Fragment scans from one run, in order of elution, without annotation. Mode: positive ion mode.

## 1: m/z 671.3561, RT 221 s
mz = { 143.1245, 156.0111, 156.0813, 157.1403, 164.0777, 187.1095, 187.1490, 215.1439, 217.1214, 226.1157, 228.1025, 229.1644, 235.1215, 244.0987, 285.0287, 288.1254, 289.1679, 300.1617, 320.1418, 328.1019, 343.1235, 359.0763, 371.1925, 426.1679, 510.2188, 546.6732, 669.3218, 671.3585 };
i = { 2, 5, 3, 2, 3, 3, 3, 4, 3, 2, 2, 3, 2, 3, 3, 2, 3, 3, 3, 3, 2, 2, 2, 2, 3, 2, 2, 100 };

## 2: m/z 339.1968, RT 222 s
mz = { 120.0820, 121.0846, 122.0617, 126.0926, 134.0689, 134.0983, 136.0772, 137.0602, 137.0833, 151.0751, 154.0853, 159.0885, 163.0892, 164.0720, 165.0602, 178.1039, 181.0989, 181.1348, 182.0845, 182.0950, 194.1181, 196.0985, 197.0834, 242.1288, 253.1568, 261.1690, 279.1151, 293.1566 };
i = { 12, 7, 5, 9, 5, 5, 18, 5, 5, 16, 5, 5, 26, 8, 9, 5, 36, 6, 10, 7, 6, 100, 27, 5, 6, 5, 5, 5 };

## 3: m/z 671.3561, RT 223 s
mz = { 111.0510, 130.0511, 136.0777, 141.1062, 156.0127, 175.1262, 187.0742, 187.1115, 187.1398, 200.1430, 215.1431, 229.1173, 230.1106, 245.1203, 279.1421, 285.0253, 287.1530, 294.1525, 317.1097, 332.1784, 345.1964, 383.1698, 384.1604, 397.2021, 423.1282, 458.1788, 669.3211, 671.3542 };
i = { 2, 2, 3, 2, 4, 2, 3, 2, 2, 3, 4, 2, 3, 3, 2, 3, 2, 2, 2, 2, 2, 2, 2, 3, 2, 2, 3, 100 };

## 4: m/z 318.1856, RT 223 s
mz = { 105.0706, 115.0546, 117.0666, 118.0677, 120.0841, 130.0665, 132.0824, 135.0777, 136.0747, 142.0668, 144.0834, 145.0746, 146.0629, 147.0644, 157.0973, 158.1224, 159.0926, 160.0957, 164.0717, 170.0645, 172.0838, 180.1001, 188.0717, 205.1064, 213.0762, 227.1589, 316.1441, 318.1840 };
i = { 11, 14, 12, 25, 13, 17, 54, 12, 19, 13, 49, 16, 37, 16, 10, 13, 90, 18, 25, 36, 16, 11, 100, 19, 11, 11, 11, 13 };

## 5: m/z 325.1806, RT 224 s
mz = { 120.0838, 126.0934, 136.0776, 137.0798, 146.0614, 164.0730, 165.0747, 182.0825, 222.1147, 223.1490, 323.1967 };
i = { 3, 3, 58, 6, 4, 100, 10, 15, 3, 3, 6 };

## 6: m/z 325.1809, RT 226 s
mz = { 122.0619, 124.0765, 126.0932, 136.0770, 137.0803, 159.0920, 164.0721, 165.0752, 182.0838, 208.1369, 250.1132, 267.0705, 323.1986 };
i = { 4, 3, 7, 48, 5, 3, 100, 9, 17, 3, 3, 3, 5 };

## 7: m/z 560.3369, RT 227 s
mz = { 99.0469, 111.0472, 127.0416, 129.0553, 129.1037, 130.0681, 131.0724, 133.0881, 143.0778, 150.0932, 155.0713, 173.0827, 175.0997, 177.1135, 187.0761, 195.1288, 199.0982, 205.0941, 235.1147, 239.1514, 243.1289, 244.1367, 305.1687, 399.0811, 399.1786, 400.0786, 543.3052, 544.3060 };
i = { 22, 42, 14, 22, 18, 12, 28, 100, 14, 19, 51, 24, 14, 37, 18, 13, 17, 12, 14, 14, 18, 21, 15, 37, 14, 14, 50, 22 };

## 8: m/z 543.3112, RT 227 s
mz = { 107.0513, 111.0462, 120.0793, 125.0620, 129.1024, 133.0878, 155.0755, 164.0732, 175.0992, 177.1111, 185.0971, 187.0793, 187.1097, 199.1040, 199.1844, 213.1628, 214.1269, 215.1424, 217.1214, 227.1808, 229.1555, 231.0810, 243.1314, 245.1129, 330.1180, 375.1675, 383.2311, 541.2682 };
i = { 36, 33, 32, 34, 72, 61, 48, 37, 39, 36, 33, 31, 96, 31, 42, 31, 44, 51, 44, 47, 44, 33, 33, 39, 35, 35, 36, 100 };

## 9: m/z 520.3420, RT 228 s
mz = { 117.0912, 120.0826, 129.1068, 131.0729, 133.0883, 134.0902, 136.0780, 150.0968, 175.1002, 177.1138, 179.1166, 180.1014, 185.0868, 200.1399, 220.0957, 221.1417, 235.1495, 247.1135, 249.1669, 262.1416, 270.1043, 283.1834, 287.0643, 327.2107, 371.2310, 459.2926, 503.3188, 504.3129 };
i = { 4, 6, 8, 5, 100, 8, 5, 3, 4, 46, 4, 5, 4, 3, 4, 10, 4, 7, 6, 3, 3, 8, 4, 4, 6, 5, 21, 8 };

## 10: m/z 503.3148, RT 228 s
mz = { 129.1046, 133.0875, 136.0775, 137.0826, 143.1168, 173.1308, 175.0941, 177.1156, 180.1039, 185.0989, 196.1455, 197.1335, 206.0889, 213.0824, 215.1401, 216.1118, 217.1174, 219.1501, 243.1443, 263.1460, 268.1339, 273.1122, 279.1298, 343.1526, 365.1447, 373.1619, 395.6667, 501.2182 };
i = { 13, 100, 52, 11, 12, 12, 15, 31, 26, 12, 11, 20, 11, 12, 19, 11, 11, 11, 13, 14, 15, 14, 12, 10, 10, 11, 11, 11 };

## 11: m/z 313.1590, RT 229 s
mz = { 103.0578, 120.0821, 120.1092, 121.0842, 130.0671, 131.0182, 139.0513, 149.0648, 160.1011, 164.9971, 166.0869, 167.0860, 170.0823, 175.0059, 176.0807, 178.0880, 180.1051, 206.0878, 207.0953, 208.1795, 241.1231, 243.0658, 250.0849, 252.1039, 267.1208, 284.0944, 294.1208, 296.1051 };
i = { 18, 100, 7, 23, 10, 9, 11, 9, 8, 8, 14, 8, 11, 8, 10, 12, 10, 10, 10, 9, 7, 12, 10, 12, 9, 8, 11, 9 };

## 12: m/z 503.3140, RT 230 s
mz = { 120.0806, 129.1023, 131.0721, 132.0812, 133.0886, 136.0768, 139.0421, 140.0175, 141.1074, 147.0753, 159.0986, 173.1317, 177.1118, 180.1019, 182.0874, 187.1096, 197.1329, 201.1246, 214.1550, 215.1419, 224.1573, 230.1278, 241.1158, 243.1354, 244.1127, 347.1630, 351.1619, 387.1625 };
i = { 29, 23, 21, 23, 44, 100, 26, 20, 18, 15, 24, 17, 25, 33, 17, 16, 28, 24, 21, 27, 15, 15, 16, 20, 21, 17, 17, 17 };

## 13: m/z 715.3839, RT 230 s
mz = { 120.0823, 136.0747, 155.0883, 156.0759, 157.0843, 157.1371, 166.0882, 169.0946, 199.1005, 200.1377, 215.1414, 228.1311, 229.1611, 243.1312, 283.1454, 285.1541, 293.1087, 301.1220, 316.1496, 371.1243, 397.1108, 489.2394, 503.1900, 506.2871, 581.2445, 712.2853, 713.3290, 715.3831 };
i = { 1, 2, 1, 1, 1, 1, 2, 1, 3, 1, 3, 1, 1, 1, 2, 1, 1, 1, 1, 1, 1, 1, 1, 1, 1, 1, 1, 100 };

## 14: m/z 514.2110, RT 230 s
mz = { 110.0720, 114.0598, 120.0825, 129.1047, 132.0677, 134.0678, 136.0759, 143.1197, 160.0626, 161.0642, 169.1337, 180.1058, 182.0859, 185.1656, 187.1053, 190.0713, 215.1416, 217.1215, 229.1537, 242.1317, 257.1445, 261.1110, 262.1157, 263.1320, 280.1227, 286.1453, 347.1836, 366.1927 };
i = { 7, 10, 9, 12, 32, 6, 12, 7, 100, 9, 6, 8, 7, 11, 11, 6, 8, 7, 7, 6, 7, 34, 9, 7, 29, 8, 7, 6 };

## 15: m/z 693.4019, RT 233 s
mz = { 111.0423, 115.0910, 133.0878, 136.0768, 155.0752, 166.0862, 187.1160, 199.0999, 201.1308, 213.1270, 214.1346, 217.1258, 221.1353, 223.1159, 229.1601, 243.1284, 244.1385, 247.1450, 279.1371, 281.0896, 287.1534, 298.1471, 377.1225, 389.2451, 400.1730, 443.1856, 535.2572, 676.2903 };
i = { 33, 35, 100, 36, 71, 35, 37, 44, 30, 68, 30, 30, 30, 29, 30, 43, 36, 44, 34, 28, 37, 48, 37, 34, 30, 37, 39, 29 };

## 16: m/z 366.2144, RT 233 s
mz = { 103.0572, 120.0830, 121.0849, 123.0480, 129.1077, 130.0643, 134.0988, 138.0684, 140.0185, 144.0827, 145.0141, 145.0900, 152.0737, 162.0940, 165.0557, 173.1330, 181.0580, 187.1070, 189.0417, 190.0948, 206.1209, 207.1150, 208.1215, 215.1254, 227.1148, 230.0886, 279.1745, 309.0401 };
i = { 7, 95, 11, 7, 5, 5, 6, 5, 40, 19, 6, 6, 8, 30, 12, 10, 5, 5, 7, 5, 5, 100, 13, 5, 5, 5, 6, 6 };

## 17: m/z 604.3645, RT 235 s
mz = { 99.0456, 111.0455, 133.0886, 137.0612, 151.0977, 155.0727, 173.0830, 177.1119, 178.1229, 181.0581, 187.1203, 199.1015, 201.1237, 217.1103, 229.1186, 239.1539, 243.1317, 244.1310, 261.1384, 263.1209, 283.1795, 287.1529, 305.1586, 306.1626, 344.1492, 349.1885, 587.3356, 588.3485 };
i = { 16, 16, 100, 13, 12, 71, 18, 45, 11, 12, 18, 29, 13, 19, 13, 12, 13, 24, 11, 13, 14, 19, 30, 12, 13, 17, 45, 13 };

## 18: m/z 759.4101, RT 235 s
mz = { 133.0876, 136.0761, 156.0809, 168.0652, 180.1067, 183.0465, 197.1310, 199.0990, 227.0995, 243.1371, 244.1299, 245.1363, 249.1264, 344.1324, 347.1027, 356.1977, 369.1741, 386.0744, 396.1162, 397.2406, 400.1736, 426.1599, 603.7513, 625.2839, 739.4388, 756.2979, 756.4585, 759.4114 };
i = { 1, 1, 1, 1, 1, 1, 1, 2, 1, 1, 1, 1, 1, 1, 1, 1, 1, 1, 1, 1, 1, 1, 1, 2, 1, 1, 1, 100 };

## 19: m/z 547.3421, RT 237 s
mz = { 110.0722, 116.0729, 120.0831, 128.0738, 129.1075, 133.0869, 134.0939, 136.0823, 137.0995, 148.0783, 156.0845, 159.0948, 159.1187, 164.0771, 173.0926, 175.0932, 177.1139, 188.1074, 197.1335, 215.1445, 216.1403, 226.1187, 229.1268, 243.1433, 257.1700, 283.1496, 301.1518, 367.0897 };
i = { 11, 14, 32, 12, 15, 100, 17, 11, 14, 17, 14, 19, 20, 11, 20, 20, 52, 14, 10, 11, 12, 11, 11, 14, 11, 13, 13, 12 };

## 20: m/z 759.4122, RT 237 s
mz = { 110.0722, 114.0575, 116.0746, 120.0768, 131.0745, 133.0866, 136.0777, 139.0439, 157.0950, 177.1136, 181.0504, 189.0912, 199.0989, 201.1250, 215.1410, 229.1128, 229.1612, 243.1413, 281.1174, 287.1484, 288.1609, 301.1299, 358.1890, 417.2229, 467.1130, 756.2490, 757.3710, 759.4121 };
i = { 1, 1, 1, 1, 1, 2, 1, 1, 1, 1, 1, 1, 1, 1, 1, 1, 1, 1, 1, 1, 1, 1, 1, 1, 1, 1, 1, 100 };

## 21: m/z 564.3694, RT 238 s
mz = { 120.0828, 130.0524, 133.0892, 134.0931, 136.0770, 159.0935, 177.1134, 180.1079, 189.0583, 194.1170, 217.1228, 219.1515, 221.1012, 221.1453, 229.1225, 247.1509, 248.1460, 249.1232, 263.1467, 301.1591, 327.2040, 426.1136, 438.1760, 503.3132, 546.1687, 547.3444, 548.3428, 562.2987 };
i = { 53, 17, 100, 21, 15, 26, 67, 17, 12, 12, 61, 13, 16, 12, 14, 16, 20, 15, 14, 17, 13, 13, 18, 13, 17, 52, 20, 13 };

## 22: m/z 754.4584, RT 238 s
mz = { 99.0450, 111.0468, 113.0621, 131.0732, 133.0883, 137.0645, 155.0714, 156.0777, 157.0852, 175.0958, 177.1150, 180.1087, 195.1210, 199.1000, 201.1175, 239.1519, 243.1271, 244.1287, 287.1533, 288.1634, 289.1587, 331.1833, 332.1760, 375.2093, 737.4308, 738.4387, 739.4392, 752.3336 };
i = { 13, 37, 20, 19, 100, 14, 49, 14, 23, 14, 49, 18, 16, 51, 21, 16, 62, 19, 36, 12, 11, 31, 14, 12, 32, 25, 12, 16 };

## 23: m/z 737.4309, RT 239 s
mz = { 102.0579, 110.0685, 111.0467, 120.0832, 133.0875, 136.0754, 137.0637, 143.0755, 155.0736, 156.0765, 173.1322, 177.1163, 182.0815, 199.1008, 200.1036, 201.1147, 217.1073, 221.1441, 229.1618, 243.1262, 244.1325, 249.1535, 263.1424, 287.1519, 326.1359, 341.0998, 735.3579, 737.4290 };
i = { 17, 20, 50, 29, 100, 22, 17, 18, 29, 18, 18, 40, 18, 63, 30, 21, 17, 22, 17, 49, 35, 22, 17, 46, 22, 18, 20, 20 };

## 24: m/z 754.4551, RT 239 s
mz = { 95.0505, 111.0458, 120.0831, 131.0702, 133.0874, 134.0927, 136.0809, 137.0606, 155.0749, 156.0797, 157.0900, 175.0974, 177.1153, 199.0988, 201.1099, 239.1604, 243.1267, 244.1312, 245.1165, 287.1510, 288.1559, 331.1821, 332.1773, 341.1362, 375.2077, 395.1904, 462.1673, 737.4208 };
i = { 13, 50, 13, 20, 100, 14, 14, 15, 36, 22, 18, 20, 41, 46, 15, 14, 75, 15, 13, 84, 16, 13, 13, 12, 13, 13, 15, 35 };

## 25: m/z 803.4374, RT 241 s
mz = { 116.0754, 171.1124, 199.0975, 200.1058, 210.1433, 215.1434, 226.1085, 229.1656, 243.1318, 244.1306, 261.1136, 264.1463, 295.1782, 332.1789, 383.1104, 406.1604, 419.1933, 419.2383, 447.1838, 458.1580, 558.2723, 635.2391, 666.2547, 669.1002, 735.8966, 801.3497, 801.7550, 803.4391 };
i = { 2, 1, 1, 1, 1, 2, 2, 1, 1, 2, 2, 2, 2, 2, 1, 2, 1, 1, 1, 1, 2, 1, 1, 1, 1, 3, 2, 100 };

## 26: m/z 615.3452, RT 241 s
mz = { 157.1015, 157.1324, 166.0892, 167.0825, 168.0839, 171.1186, 173.1288, 183.1129, 185.0936, 186.0982, 187.1472, 201.1275, 202.1212, 203.1406, 229.1194, 229.1587, 233.1335, 252.1702, 280.1679, 281.1694, 290.1781, 292.1005, 298.1786, 299.1860, 314.1475, 387.2306, 389.2215, 508.3008 };
i = { 77, 17, 20, 79, 21, 16, 37, 26, 58, 18, 19, 84, 18, 18, 21, 24, 16, 15, 43, 17, 22, 19, 36, 16, 22, 100, 16, 16 };

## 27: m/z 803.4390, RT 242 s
mz = { 99.0431, 111.0460, 133.0892, 156.0803, 180.1101, 185.1284, 219.1610, 225.1100, 243.1238, 265.1186, 287.1557, 299.1280, 314.1705, 319.1638, 331.1830, 342.2018, 375.2122, 479.1737, 782.4653, 803.4383 };
i = { 1, 1, 1, 1, 1, 1, 1, 1, 1, 1, 1, 1, 1, 1, 1, 1, 1, 1, 1, 100 };

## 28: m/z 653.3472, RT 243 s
mz = { 116.0689, 120.0840, 133.0971, 136.0749, 143.1205, 156.0835, 159.0915, 173.1264, 177.1176, 180.1070, 182.0795, 215.1373, 249.1207, 264.1150, 273.1094, 278.1446, 289.1018, 298.1370, 337.1271, 343.1303, 352.1620, 406.1348, 413.1807, 427.2226, 519.1894, 635.2054, 651.3104, 653.3471 };
i = { 1, 1, 1, 2, 1, 1, 1, 1, 1, 1, 1, 1, 1, 1, 1, 1, 1, 1, 1, 1, 1, 1, 1, 1, 1, 1, 1, 100 };

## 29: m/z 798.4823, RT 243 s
mz = { 95.0504, 111.0447, 113.0603, 131.0714, 133.0878, 137.0616, 139.0758, 155.0715, 156.0783, 175.0975, 177.1141, 187.1101, 199.0975, 201.1160, 221.1422, 225.1136, 239.1479, 243.1243, 244.1288, 261.1333, 287.1528, 288.1552, 331.1775, 375.2124, 499.2796, 781.4538, 782.4579, 798.4756 };
i = { 14, 28, 14, 10, 100, 41, 9, 33, 13, 15, 50, 11, 72, 23, 11, 10, 14, 81, 21, 9, 68, 18, 44, 12, 8, 74, 15, 16 };

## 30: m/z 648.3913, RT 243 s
mz = { 99.0430, 111.0468, 129.1064, 131.0715, 133.0879, 137.0610, 155.0716, 159.0951, 164.0761, 173.0831, 175.1000, 177.1149, 180.1053, 187.0917, 195.1268, 199.1006, 217.1124, 239.1560, 244.1310, 261.1400, 286.1510, 287.1545, 305.1628, 331.1814, 349.1874, 393.2125, 631.3596, 632.3690 };
i = { 22, 24, 37, 16, 100, 21, 69, 23, 16, 40, 18, 84, 21, 17, 19, 32, 26, 20, 19, 29, 20, 28, 24, 21, 24, 23, 76, 29 };

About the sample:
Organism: Homo sapiens
Mass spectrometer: maXis
Study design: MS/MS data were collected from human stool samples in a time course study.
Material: stool
Method: maXis instrument, MS/MS
Project: Human Stool Study from Human Stool
